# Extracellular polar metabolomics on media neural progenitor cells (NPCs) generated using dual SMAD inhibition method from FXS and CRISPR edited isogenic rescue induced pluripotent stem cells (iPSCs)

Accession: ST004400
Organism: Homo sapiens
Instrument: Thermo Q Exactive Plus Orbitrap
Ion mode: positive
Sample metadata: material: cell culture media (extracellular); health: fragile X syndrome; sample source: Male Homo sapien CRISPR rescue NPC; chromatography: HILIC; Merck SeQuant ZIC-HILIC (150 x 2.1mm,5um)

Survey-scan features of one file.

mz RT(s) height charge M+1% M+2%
138.091 78 5.3e4 - - -
128.090 78 5.2e4 - - -
168.102 78 4.8e4 - - -
337.296 79 7.7e4 - - -
214.099 79 5.2e4 - - -
208.022 81 9.1e4 - - -
629.313 81 6.7e4 - - -
196.097 81 6.0e4 - - -
282.119 81 5.6e4 - - -
100.051 81 5.4e4 - - -
75.056 81 5.2e4 - - -
234.185 81 4.2e4 - - -
118.082 82 1.1e5 - - -
164.056 82 5.8e4 - - -
375.937 82 5.3e4 - - -
284.196 82 4.8e4 - - -
136.056 84 8.1e4 - - -
122.077 84 6.9e4 - - -
184.097 84 4.1e4 - - -
133.079 84 3.6e4 - - -
206.154 85 3.8e5 - - -
129.139 85 4.3e4 - - -
198.112 85 4.2e4 - - -
163.050 85 4.0e4 - - -
373.086 87 7.7e4 - - -
160.901 87 5.8e4 - - -
120.081 87 5.5e4 - - -
192.009 87 5.2e4 - - -
241.101 87 4.6e4 - - -
140.070 88 1.3e5 - - -
151.097 88 1.3e5 - - -
118.082 88 1.1e5 - - -
207.113 88 8.1e4 - - -
136.076 88 7.4e4 - - -
154.050 88 6.4e4 - - -
141.138 88 6.2e4 - - -
176.082 88 5.9e4 - - -
177.139 88 5.4e4 - - -
140.034 88 4.9e4 - - -
118.092 90 5.5e4 - - -
